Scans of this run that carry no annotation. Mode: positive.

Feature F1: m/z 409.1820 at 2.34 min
MZ           INTENSITY
81.067       7.0
110.070      7.3
123.042      8.1
124.038      7.5
136.064      12.5
184.072      15.4
230.091      8.8
241.148      7.5
261.155      8.1
268.087      9.4
271.194      7.0
278.160      50.3
278.244      7.7
279.164      15.8
318.086      7.5
330.151      8.1
349.190      10.5
409.184      100.0

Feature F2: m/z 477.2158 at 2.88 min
MZ           INTENSITY
129.081      4.0
137.062      4.8
159.093      3.8
181.049      100.0
182.052      14.6
191.103      5.6
199.075      5.7
203.069      6.0
209.120      3.8
211.062      6.8
225.087      4.3
237.091      4.1
267.154      9.0
279.137      9.1
327.114      3.8
459.131      4.0
461.088      4.0
475.113      12.3

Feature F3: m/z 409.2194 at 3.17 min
MZ           INTENSITY
127.076      10.3
133.101      13.8
139.073      11.6
145.071      9.4
153.090      8.4
161.095      8.4
163.104      14.0
165.087      12.6
169.052      8.4
189.129      10.1
194.103      9.6
261.200      8.6
389.186      11.6
390.175      11.3
391.210      24.9
392.213      10.6
407.207      16.5
409.219      100.0

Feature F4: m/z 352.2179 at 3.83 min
MZ           INTENSITY
83.050       9.2
127.076      10.7
133.061      9.2
138.096      9.8
148.034      9.2
149.098      14.8
151.115      9.2
164.111      10.1
173.104      10.4
193.099      9.5
202.086      9.5
247.121      9.5
251.118      9.5
262.147      17.2
270.178      9.8
333.204      71.5
347.154      9.2
352.216      100.0

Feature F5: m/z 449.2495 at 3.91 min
MZ           INTENSITY
123.079      16.8
146.095      13.8
151.074      12.8
171.102      13.2
177.080      12.5
223.133      13.8
227.126      16.1
239.162      13.2
267.150      12.8
335.180      21.1
349.198      23.7
377.199      17.1
393.226      20.4
431.239      13.5
433.219      14.8
433.260      16.4
447.235      22.4
449.250      100.0

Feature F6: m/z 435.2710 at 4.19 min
MZ           INTENSITY
127.079      5.5
153.089      7.1
163.116      5.4
181.049      6.5
195.098      6.3
201.103      5.3
251.125      6.3
259.163      5.1
283.158      6.6
292.197      7.0
335.191      5.8
375.177      6.0
377.230      20.2
417.265      11.0
418.264      7.1
433.218      8.5
433.247      11.5
435.271      100.0

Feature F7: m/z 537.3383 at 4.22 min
MZ           INTENSITY
111.084      8.4
163.113      8.8
173.096      7.4
184.074      8.1
293.130      7.4
315.160      6.5
319.139      6.5
393.223      8.3
419.201      6.5
419.239      8.5
420.244      7.7
423.121      8.4
477.278      8.5
519.333      7.7
521.275      7.2
534.283      7.7
535.324      64.1
537.337      100.0

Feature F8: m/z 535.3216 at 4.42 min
MZ           INTENSITY
109.098      10.6
113.057      14.2
123.044      10.8
174.006      10.3
209.114      19.0
285.183      21.1
309.165      10.0
335.181      11.9
377.204      10.6
393.225      10.0
417.217      14.0
419.235      10.0
433.214      12.7
435.268      11.3
475.268      13.7
497.289      10.8
533.306      75.2
535.321      100.0

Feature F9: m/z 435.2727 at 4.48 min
MZ           INTENSITY
121.097      2.7
160.054      2.7
162.114      2.7
163.145      2.6
167.065      2.8
175.119      2.7
189.114      3.2
194.086      2.6
197.099      2.8
207.071      3.2
227.112      2.9
233.115      3.9
291.190      2.9
331.215      2.8
333.201      3.9
417.265      5.1
433.254      20.3
435.270      100.0

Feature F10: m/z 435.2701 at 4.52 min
MZ           INTENSITY
93.068       4.7
107.084      3.7
121.106      3.7
125.095      5.9
129.127      5.1
153.124      3.8
161.134      3.9
181.045      4.0
199.145      4.1
227.121      4.2
245.140      4.7
277.139      5.0
290.145      3.9
295.094      3.9
416.248      3.8
417.248      7.2
433.253      14.8
435.273      100.0

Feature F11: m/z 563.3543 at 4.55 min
MZ           INTENSITY
155.082      12.8
177.053      13.7
181.121      15.9
195.104      13.7
196.147      13.1
207.139      17.1
251.126      14.3
310.100      13.4
349.203      12.8
361.214      15.6
405.183      17.1
424.274      14.3
447.265      13.1
507.321      14.6
528.318      12.8
542.329      16.2
561.333      70.4
563.353      100.0

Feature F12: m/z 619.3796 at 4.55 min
MZ           INTENSITY
125.993      9.1
269.939      14.6
289.945      11.7
329.958      8.7
331.953      14.8
393.973      24.7
395.970      17.5
411.986      8.7
413.974      20.8
415.971      12.9
455.989      15.5
475.992      28.5
477.988      56.7
540.003      100.0
541.009      10.1
558.016      26.5
617.357      15.8
619.378      22.6

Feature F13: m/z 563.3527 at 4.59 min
MZ           INTENSITY
123.043      6.8
125.097      9.9
163.110      7.8
177.053      12.3
191.102      10.4
251.159      12.9
267.168      7.6
277.179      12.1
349.127      7.2
360.179      7.2
377.209      7.4
399.196      7.4
405.220      7.2
445.258      8.5
449.288      13.3
461.251      8.0
561.337      19.5
563.354      100.0

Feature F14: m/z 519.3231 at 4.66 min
MZ           INTENSITY
125.094      12.0
129.093      11.2
133.100      14.5
135.082      15.6
143.108      21.3
147.116      12.8
153.090      13.1
177.122      11.7
179.107      16.1
188.098      11.7
207.138      11.7
211.123      11.2
247.136      11.2
307.149      10.9
317.207      12.0
501.307      13.4
517.311      22.4
519.325      100.0

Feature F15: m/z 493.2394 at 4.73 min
MZ           INTENSITY
107.083      7.1
133.028      7.1
157.095      7.3
173.087      6.9
181.127      7.5
208.148      7.1
223.100      7.7
239.064      7.1
245.136      8.6
249.111      9.8
259.144      7.3
285.129      7.1
301.104      7.3
337.197      7.7
354.967      7.1
459.251      7.7
491.298      8.3
493.238      100.0

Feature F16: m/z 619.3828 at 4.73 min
MZ           INTENSITY
227.126      13.9
247.930      13.4
286.941      8.5
311.000      14.5
331.955      10.7
351.180      8.3
373.967      9.5
391.978      13.0
393.971      27.7
413.979      11.5
455.987      25.4
475.989      30.7
477.991      33.2
540.007      100.0
541.011      14.5
558.017      22.9
559.307      8.7
617.361      15.0

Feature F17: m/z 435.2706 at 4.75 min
MZ           INTENSITY
99.043       6.0
107.088      8.1
137.133      6.3
149.088      5.6
153.090      5.6
161.093      6.3
163.111      7.5
191.115      5.8
218.081      5.8
221.079      6.3
223.059      6.5
230.121      6.0
267.159      7.7
319.196      8.4
351.182      6.7
419.238      6.0
433.256      46.5
435.271      100.0

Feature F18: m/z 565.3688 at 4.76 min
MZ           INTENSITY
111.079      14.9
125.097      25.9
143.102      12.2
157.090      9.9
175.098      15.4
209.121      10.4
217.145      12.9
227.128      23.6
231.123      15.9
251.127      14.7
267.116      12.9
267.158      12.2
359.213      13.7
363.254      10.9
421.255      10.2
563.355      75.9
563.448      11.7
565.365      100.0

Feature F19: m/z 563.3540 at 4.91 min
MZ           INTENSITY
127.069      8.2
133.103      9.1
141.086      12.3
167.069      8.4
173.135      11.9
227.133      22.2
235.124      10.5
249.107      9.9
249.153      13.4
304.181      10.5
335.681      8.6
338.181      8.9
363.219      13.0
383.298      9.9
391.173      10.3
447.268      11.1
561.342      49.6
563.357      100.0

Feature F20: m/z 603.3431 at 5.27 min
MZ           INTENSITY
125.096      31.1
147.113      14.0
151.110      12.9
153.094      13.2
171.102      18.4
189.112      35.8
190.113      11.6
203.105      13.2
227.128      100.0
245.137      21.1
317.168      13.2
383.203      19.2
397.222      39.7
415.232      12.6
417.234      13.2
547.359      11.1
585.371      10.8
601.362      15.0

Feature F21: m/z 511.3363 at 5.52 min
MZ           INTENSITY
111.088      8.3
123.078      8.6
133.096      11.1
139.069      9.3
149.127      9.1
151.074      9.6
155.105      13.6
167.068      9.3
175.077      11.4
177.114      9.1
179.094      8.3
221.127      12.1
289.213      8.6
291.163      9.3
297.147      10.4
333.154      9.9
382.940      10.4
511.340      100.0

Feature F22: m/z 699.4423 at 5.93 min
MZ           INTENSITY
159.078      6.3
189.107      5.0
223.133      5.0
238.953      6.2
265.180      5.4
267.064      4.9
267.133      5.0
268.152      5.2
307.193      5.0
348.168      6.0
373.204      8.2
511.338      10.3
547.275      5.6
575.288      5.2
577.335      5.3
605.425      10.6
697.430      8.5
699.441      100.0

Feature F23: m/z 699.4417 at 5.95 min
MZ           INTENSITY
81.071       8.4
125.063      8.1
151.107      7.4
227.131      11.2
235.166      7.9
249.185      10.8
355.219      7.9
368.217      7.4
369.242      7.9
372.183      8.4
373.028      8.9
419.273      9.3
492.303      8.4
511.332      8.6
605.428      16.7
606.431      7.9
681.446      12.4
699.443      100.0

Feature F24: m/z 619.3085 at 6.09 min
MZ           INTENSITY
125.093      12.0
182.065      11.3
207.135      12.8
227.128      11.5
331.953      16.7
333.948      16.1
353.961      11.1
393.969      25.9
413.978      27.2
415.970      14.1
435.985      11.5
455.984      23.3
457.985      14.1
475.994      24.8
477.990      38.5
540.003      82.2
558.016      35.4
619.310      100.0

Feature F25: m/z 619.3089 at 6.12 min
MZ           INTENSITY
215.109      12.2
245.942      10.8
331.951      12.8
351.962      22.0
353.955      10.6
391.970      11.2
393.967      16.6
413.977      16.2
415.974      19.3
455.993      23.0
475.993      16.6
477.988      34.2
494.003      10.3
539.354      11.8
540.005      78.9
541.005      16.4
558.016      25.9
619.307      100.0

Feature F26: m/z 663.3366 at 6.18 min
MZ           INTENSITY
121.101      15.4
149.095      17.9
149.129      8.7
169.084      8.7
184.072      10.9
185.103      11.9
193.080      9.7
195.102      8.4
195.133      9.4
202.130      9.2
225.125      8.4
227.122      13.6
231.136      12.4
245.144      8.9
349.198      10.4
395.219      9.4
661.450      100.0
663.334      46.9

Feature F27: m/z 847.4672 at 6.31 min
MZ           INTENSITY
109.030      3.2
157.108      3.4
189.110      3.8
205.093      3.3
210.097      3.1
245.136      3.2
313.275      5.7
329.196      3.6
347.101      3.7
427.200      3.9
473.247      3.6
483.371      6.8
484.368      7.8
591.228      13.9
592.235      6.9
659.369      6.2
845.518      4.4
847.465      100.0

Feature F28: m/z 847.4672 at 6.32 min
MZ           INTENSITY
111.042      7.5
154.109      8.1
164.936      7.7
165.089      7.7
165.130      8.1
227.101      7.5
227.127      11.0
246.146      7.5
292.159      8.3
313.272      8.1
484.368      9.9
570.279      7.5
592.233      7.5
656.417      7.7
659.368      12.1
834.402      7.7
844.589      9.4
847.466      100.0

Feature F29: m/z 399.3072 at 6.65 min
MZ           INTENSITY
109.098      3.8
135.001      3.9
148.076      4.3
161.133      3.7
309.281      23.9
310.276      7.4
333.823      3.8
343.223      3.1
397.191      2.9
399.306      100.0

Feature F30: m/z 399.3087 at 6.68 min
MZ           INTENSITY
105.067      4.6
122.105      5.7
135.075      5.3
139.003      4.7
165.163      5.8
167.024      5.3
185.065      5.7
201.160      5.7
208.962      5.0
247.089      5.0
278.207      4.7
282.198      5.0
296.295      4.9
309.276      29.9
310.282      10.2
321.345      5.0
399.307      100.0

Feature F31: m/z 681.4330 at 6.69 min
MZ           INTENSITY
137.131      5.1
190.012      5.1
229.059      5.0
233.131      5.0
263.186      5.1
277.189      5.0
279.177      5.4
321.224      5.1
351.250      39.4
352.257      17.0
353.165      7.8
383.169      6.5
439.216      6.7
663.417      7.3
678.471      10.3
679.334      5.9
679.439      8.1
681.430      100.0

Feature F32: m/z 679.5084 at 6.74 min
MZ           INTENSITY
99.041       4.1
127.078      4.7
133.083      4.1
163.107      4.2
177.113      4.1
203.136      4.3
221.106      4.2
259.125      4.3
319.217      4.1
336.185      5.0
345.212      4.2
351.251      4.7
397.216      4.9
425.321      4.3
540.343      4.9
676.819      5.1
677.404      7.9
677.481      100.0

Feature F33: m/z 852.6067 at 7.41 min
MZ           INTENSITY
93.068       3.8
140.067      3.5
163.072      3.4
163.153      4.4
173.154      6.5
174.157      3.8
189.129      3.6
217.147      3.7
217.203      4.1
226.945      4.4
280.968      4.0
283.115      4.1
481.253      3.7
562.308      3.7
575.502      4.0
696.860      3.8
851.084      3.9
852.610      100.0

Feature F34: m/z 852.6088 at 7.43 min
MZ           INTENSITY
137.096      2.6
198.974      2.8
231.198      2.6
250.189      2.5
273.063      2.5
285.123      2.4
307.170      2.6
311.157      2.5
317.111      2.5
365.181      2.4
576.501      3.2
595.938      2.5
758.386      2.6
775.372      2.4
849.153      3.1
849.530      3.1
850.641      2.6
852.609      100.0

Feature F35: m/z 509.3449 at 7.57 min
MZ           INTENSITY
85.102       7.9
115.073      5.4
123.076      14.1
179.065      5.6
195.063      9.0
197.078      17.7
201.070      6.1
219.094      6.7
273.178      6.3
313.274      9.0
323.050      7.2
337.170      6.9
471.365      5.4
491.322      7.8
506.347      6.5
507.327      18.2
507.359      8.1
509.344      100.0

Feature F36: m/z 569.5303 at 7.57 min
MZ           INTENSITY
77.004       15.4
117.037      14.1
200.971      9.9
209.117      11.0
217.109      13.8
233.113      13.0
301.210      14.6
302.208      14.6
310.314      18.2
313.205      14.9
315.185      12.1
331.197      12.1
349.317      10.5
383.201      10.5
395.199      15.1
532.340      15.7
567.376      13.8
569.532      100.0

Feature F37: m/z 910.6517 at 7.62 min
MZ           INTENSITY
115.112      3.6
135.117      2.1
136.086      2.2
173.153      3.2
175.144      2.2
231.197      2.2
280.138      2.0
290.240      2.4
439.985      2.2
449.324      2.6
509.246      2.1
509.341      2.6
525.283      2.2
866.793      2.2
877.514      2.2
907.453      2.2
908.628      3.1
910.650      100.0

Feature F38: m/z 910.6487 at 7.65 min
MZ           INTENSITY
117.097      2.2
133.101      1.9
141.013      1.9
211.103      2.2
219.020      1.9
233.028      1.9
293.305      2.1
320.935      2.1
418.731      1.8
448.235      1.9
484.369      1.9
524.394      1.8
584.867      2.1
587.563      3.5
633.363      1.9
762.428      1.8
908.627      2.1
910.652      100.0

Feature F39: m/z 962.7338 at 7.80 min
MZ           INTENSITY
78.035       10.3
97.102       8.9
115.083      7.3
115.112      54.2
116.114      11.5
117.091      51.0
121.063      7.9
140.067      7.5
173.153      100.0
174.157      20.6
175.132      36.8
175.151      10.1
231.195      46.6
232.196      11.9
233.177      24.5
289.239      17.2
449.331      11.3
962.732      73.5

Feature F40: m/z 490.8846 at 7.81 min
MZ           INTENSITY
99.079       34.8
118.097      33.7
123.041      37.1
173.152      100.0
175.132      44.9
177.083      36.0
209.120      33.7
212.135      39.3
231.204      33.7
235.130      38.2
235.170      37.1
255.156      59.6
307.115      55.1
369.260      37.1
371.248      56.2
376.228      38.2
427.309      37.1
447.308      42.7

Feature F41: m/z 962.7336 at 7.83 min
MZ           INTENSITY
115.075      6.2
115.111      36.1
117.091      22.2
157.124      9.2
173.153      100.0
174.157      24.4
175.134      13.6
206.056      4.9
231.195      38.5
232.198      9.9
233.174      13.4
249.199      5.2
289.235      10.8
291.219      8.2
309.230      5.1
405.317      5.1
945.699      5.2
962.735      63.5

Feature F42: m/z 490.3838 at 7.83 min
MZ           INTENSITY
115.072      38.8
115.110      62.2
117.091      25.2
173.151      100.0
175.136      25.2
190.155      30.1
217.044      36.9
231.192      26.2
265.060      22.3
268.156      40.8
311.246      35.9
347.195      31.1
369.256      24.3
371.242      22.3
389.250      50.5
427.296      24.3
446.344      29.1
447.241      35.9

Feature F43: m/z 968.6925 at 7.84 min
MZ           INTENSITY
98.081       2.0
115.075      2.1
117.114      2.1
171.110      2.4
173.153      1.9
174.157      3.1
195.091      1.9
291.197      2.1
299.056      2.7
309.144      2.7
323.147      2.7
372.894      2.3
403.328      2.0
461.208      2.3
764.453      2.3
905.309      2.1
964.740      2.0
968.694      100.0

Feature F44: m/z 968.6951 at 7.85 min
MZ           INTENSITY
95.080       2.9
132.986      3.1
137.059      2.5
173.150      2.8
181.083      2.6
199.101      2.5
231.204      3.0
261.062      2.7
269.194      2.8
308.864      3.0
315.199      2.5
337.188      2.5
433.223      2.5
780.104      2.9
965.338      3.3
966.403      2.6
966.651      2.5
968.695      100.0

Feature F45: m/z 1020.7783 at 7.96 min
MZ           INTENSITY
115.082      8.4
115.112      25.1
117.092      12.3
173.153      100.0
174.156      10.1
175.132      10.4
189.152      9.5
191.076      9.0
231.194      49.6
232.192      10.9
233.169      12.8
259.170      9.0
450.219      8.7
477.203      9.3
487.217      10.1
541.412      8.7
1018.685     9.3
1020.778     51.2

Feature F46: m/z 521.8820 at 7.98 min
MZ           INTENSITY
115.112      53.1
117.088      60.2
173.154      100.0
175.136      43.0
176.135      32.8
233.178      52.3
311.222      43.8
369.256      48.4
371.238      38.3
387.273      43.0
389.248      41.4
427.299      31.2
445.310      64.8
447.294      35.2
466.238      30.5
506.340      34.4
519.316      33.6
519.367      32.8

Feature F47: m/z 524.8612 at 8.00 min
MZ           INTENSITY
95.082       2.8
109.101      5.1
153.090      2.8
173.154      8.0
181.080      3.1
217.080      2.9
231.198      3.7
309.123      2.8
311.215      7.5
313.131      3.2
369.255      6.0
371.235      4.1
433.343      2.9
446.304      2.9
485.377      4.3
522.520      4.9
522.593      6.2
524.862      100.0

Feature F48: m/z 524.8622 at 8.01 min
MZ           INTENSITY
115.114      4.1
117.089      6.3
180.047      4.8
184.888      5.7
193.085      4.1
211.207      4.4
231.192      5.2
239.092      4.1
369.259      8.2
371.246      4.4
387.270      5.2
427.299      4.9
447.293      4.9
448.288      4.4
485.354      5.6
503.355      4.6
522.595      6.1
524.862      100.0

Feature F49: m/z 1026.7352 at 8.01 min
MZ           INTENSITY
117.090      3.1
173.154      3.7
174.156      4.0
184.080      2.2
231.189      2.9
233.170      3.6
245.146      2.3
488.576      3.2
519.094      2.3
587.543      2.7
587.910      2.2
612.478      2.2
698.996      2.3
846.173      2.3
911.245      2.4
1021.775     2.7
1023.793     2.6
1026.736     100.0

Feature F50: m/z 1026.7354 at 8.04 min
MZ           INTENSITY
195.099      3.0
242.857      3.3
297.274      3.6
355.080      3.5
363.257      3.1
411.185      3.3
561.358      3.3
587.543      3.1
641.503      3.3
879.497      4.0
1022.785     6.4
1023.794     3.6
1026.734     100.0

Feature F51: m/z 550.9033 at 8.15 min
MZ           INTENSITY
115.076      47.5
115.111      60.3
117.092      78.7
173.153      100.0
175.129      35.4
231.197      69.5
233.174      61.7
298.344      29.1
311.214      41.1
349.246      34.0
371.238      56.0
389.265      36.2
427.301      29.1
429.282      37.6
446.309      29.1
503.350      34.0
505.334      41.8
549.373      84.4

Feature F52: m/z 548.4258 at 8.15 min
MZ           INTENSITY
97.101       25.3
115.110      64.5
116.116      25.9
117.089      33.7
119.080      21.1
173.085      22.9
173.153      100.0
175.129      30.7
175.156      22.9
184.051      21.7
231.196      26.5
233.172      30.7
297.886      20.5
331.236      25.9
369.257      22.3
371.243      36.1
487.336      29.5
505.340      45.2

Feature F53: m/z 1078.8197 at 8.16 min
MZ           INTENSITY
98.108       5.7
99.099       4.5
115.111      33.8
117.089      16.3
117.129      6.0
157.123      5.4
159.129      6.5
173.153      100.0
174.154      13.3
175.135      9.7
231.193      46.6
233.175      15.8
289.234      12.6
423.889      5.0
571.393      4.5
1061.807     6.8
1062.787     5.2
1078.818     37.9

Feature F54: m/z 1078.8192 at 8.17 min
MZ           INTENSITY
101.094      6.4
115.112      19.3
117.091      11.1
173.152      100.0
174.156      24.2
175.133      14.1
226.085      4.0
231.195      29.2
232.195      9.1
233.177      11.6
249.205      4.5
268.985      3.9
289.233      6.3
291.220      4.6
349.258      4.5
405.319      4.6
443.022      3.9
1078.816     52.8

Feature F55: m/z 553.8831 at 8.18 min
MZ           INTENSITY
115.111      4.5
117.090      3.4
124.048      3.2
173.154      5.0
177.120      3.9
273.162      3.2
312.215      3.9
331.210      4.0
371.243      4.3
387.272      8.3
427.298      2.9
429.284      4.0
445.312      3.6
485.351      4.4
550.627      7.5
551.387      5.8
551.631      8.2
553.883      100.0

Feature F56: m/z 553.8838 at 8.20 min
MZ           INTENSITY
115.114      4.7
205.088      3.2
312.230      3.4
331.212      3.6
355.087      3.2
369.261      4.1
371.242      3.8
372.248      4.2
387.233      3.3
387.271      4.7
388.274      3.5
389.257      4.3
429.288      7.7
445.308      3.4
550.626      9.7
551.387      7.0
551.632      11.0
553.883      100.0

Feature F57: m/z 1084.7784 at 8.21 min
MZ           INTENSITY
99.079       3.4
115.110      3.6
117.089      3.4
164.147      3.1
173.151      9.8
175.154      3.2
329.098      3.3
333.143      3.2
425.215      4.1
564.488      3.3
587.565      3.7
685.453      4.5
693.448      3.8
896.881      3.1
1058.264     3.1
1080.803     3.5
1080.846     3.3
1084.781     100.0

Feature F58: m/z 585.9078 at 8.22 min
MZ           INTENSITY
125.092      72.9
147.103      39.5
151.062      39.5
164.116      42.0
167.122      37.0
196.904      48.1
233.117      29.6
234.130      37.0
262.134      50.6
319.100      42.0
333.163      100.0
395.187      37.0
421.171      39.5
464.314      45.7
493.400      40.7
553.293      38.3
571.474      38.3
582.947      37.0

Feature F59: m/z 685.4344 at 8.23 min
MZ           INTENSITY
89.058       4.6
120.098      4.8
121.099      5.0
123.080      5.0
185.074      4.6
227.124      7.7
310.223      4.8
377.330      4.9
397.222      5.8
483.368      5.8
496.425      4.9
497.029      4.6
499.247      4.6
653.453      4.9
665.463      4.6
683.321      6.0
683.444      5.3
685.436      100.0

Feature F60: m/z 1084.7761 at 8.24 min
MZ           INTENSITY
175.127      12.6
307.190      13.5
369.931      13.1
371.162      13.1
400.949      12.6
404.878      12.6
419.294      18.4
457.367      13.1
607.398      12.2
685.497      11.4
735.636      12.2
1084.778     100.0

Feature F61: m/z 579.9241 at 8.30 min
MZ           INTENSITY
115.110      63.5
117.090      29.4
157.128      23.5
173.152      100.0
175.134      32.4
233.175      27.1
251.194      23.5
254.110      24.1
273.172      25.3
311.221      37.1
369.256      47.6
371.233      28.2
423.365      38.2
445.316      25.9
447.292      23.5
503.354      27.7
564.371      34.7
574.410      23.5

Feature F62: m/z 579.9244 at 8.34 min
MZ           INTENSITY
115.110      40.7
117.090      61.9
173.152      100.0
174.157      22.1
175.134      32.6
231.193      43.5
233.174      16.3
289.239      16.3
369.258      21.4
371.239      17.7
387.270      17.7
427.303      23.5
429.283      22.8
485.346      17.2
488.326      18.4
503.359      16.7
505.333      23.3
563.377      33.5

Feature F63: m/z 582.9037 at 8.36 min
MZ           INTENSITY
99.081       2.4
115.112      4.1
117.089      2.9
166.132      2.4
173.155      6.9
174.153      2.4
311.215      2.9
369.262      2.6
371.242      3.3
429.281      3.4
447.304      2.4
505.333      2.7
506.337      3.3
543.391      2.9
561.402      2.8
563.373      2.9
579.663      2.4
582.903      100.0

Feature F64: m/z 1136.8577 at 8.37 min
MZ           INTENSITY
107.088      5.5
115.112      31.9
117.091      34.7
157.120      8.5
159.141      5.5
173.153      100.0
174.155      18.5
175.133      13.9
191.163      10.6
231.194      18.2
232.189      5.5
233.175      13.6
263.141      7.0
274.978      5.8
289.240      12.5
607.395      5.5
773.575      7.8
1136.857     81.2

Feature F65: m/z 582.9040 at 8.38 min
MZ           INTENSITY
117.089      3.8
173.154      4.7
197.124      2.8
295.129      2.6
313.204      2.8
329.153      2.8
370.267      3.0
371.238      3.9
389.246      2.6
429.277      4.1
445.315      2.8
504.340      2.8
545.354      3.3
579.657      4.6
580.378      2.7
580.666      2.6
581.394      3.6
582.902      100.0

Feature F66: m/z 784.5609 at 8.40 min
MZ           INTENSITY
115.073      32.2
117.091      100.0
124.086      58.6
175.133      63.8
176.134      31.6
217.144      29.3
233.175      63.2
255.155      47.1
291.214      26.4
359.212      24.1
389.246      30.5
407.298      25.3
413.219      32.2
447.299      33.9
487.320      30.5
506.338      43.7
563.384      41.4
769.661      28.1

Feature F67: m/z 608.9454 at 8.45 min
MZ           INTENSITY
117.091      36.5
168.104      21.2
173.130      28.8
173.152      100.0
175.132      45.3
183.100      20.0
255.155      24.7
283.259      28.2
371.241      24.1
372.250      26.5
387.077      21.8
388.073      20.6
409.265      25.3
427.296      30.0
429.286      32.3
496.832      25.3
601.416      22.9
606.693      89.4

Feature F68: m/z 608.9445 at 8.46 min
MZ           INTENSITY
115.109      84.1
117.089      62.8
153.110      25.6
173.153      100.0
175.133      72.0
211.093      36.6
231.193      29.9
233.176      31.1
234.175      25.0
255.155      25.0
329.231      27.4
369.259      28.7
371.234      56.1
427.297      46.9
429.279      40.8
563.373      34.8
605.436      29.3
606.695      65.9

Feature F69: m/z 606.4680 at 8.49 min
MZ           INTENSITY
115.112      80.2
117.091      87.8
157.123      19.6
173.153      100.0
175.132      33.8
231.195      39.0
233.175      24.8
311.218      20.0
369.260      18.3
371.246      30.1
387.268      25.0
389.250      18.1
429.283      21.6
447.297      18.1
487.324      21.8
503.355      14.8
543.387      17.4
563.379      15.2

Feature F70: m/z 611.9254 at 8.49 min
MZ           INTENSITY
115.109      2.8
173.151      7.2
174.150      1.6
231.196      2.5
233.178      1.6
311.220      2.6
369.262      2.3
372.248      1.9
427.360      1.6
429.281      2.4
445.310      2.6
485.354      2.4
505.328      1.8
543.388      2.0
561.406      2.5
563.378      2.0
611.926      100.0

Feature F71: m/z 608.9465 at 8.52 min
MZ           INTENSITY
115.111      45.6
117.091      44.8
173.153      100.0
175.131      13.5
231.196      26.1
233.177      16.5
289.237      8.6
311.221      23.5
369.263      16.8
371.241      13.8
387.273      11.8
427.301      12.1
429.280      17.6
445.316      11.2
485.343      10.6
487.324      14.6
543.386      12.8
606.693      18.2

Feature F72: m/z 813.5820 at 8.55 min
MZ           INTENSITY
81.069       21.4
101.095      26.9
115.077      27.9
117.089      47.3
175.132      100.0
186.126      29.3
233.177      35.8
291.220      23.4
331.211      37.8
389.246      24.4
440.344      23.9
447.290      23.9
487.328      25.4
505.337      27.4
563.378      28.9
621.414      28.4
679.458      21.9
680.458      24.4

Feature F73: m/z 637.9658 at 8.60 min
MZ           INTENSITY
101.094      45.5
117.091      54.5
118.090      48.0
125.034      44.2
173.151      100.0
224.131      55.9
231.197      54.5
259.176      54.5
297.168      55.9
327.230      50.6
329.146      46.8
331.209      58.4
477.350      48.0
545.363      49.3
635.129      52.0
635.169      61.0
635.449      90.9
635.517      63.6

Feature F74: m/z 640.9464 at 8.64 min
MZ           INTENSITY
115.111      5.5
117.090      3.0
173.153      8.1
232.199      2.6
311.222      2.4
313.200      3.7
369.267      2.9
370.259      3.0
371.242      3.7
429.279      4.6
445.277      3.0
485.333      3.3
487.317      5.7
506.340      2.2
563.374      2.7
621.420      2.4
638.435      2.5
640.947      100.0

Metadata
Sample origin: Homo sapiens
Mass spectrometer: maXis
Method: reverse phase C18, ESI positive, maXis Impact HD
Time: clinic visit
Clinical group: transplant recipients, chronic illness
Extract: methanol 100%
Side: Left
Material: face skin swab
Treatment: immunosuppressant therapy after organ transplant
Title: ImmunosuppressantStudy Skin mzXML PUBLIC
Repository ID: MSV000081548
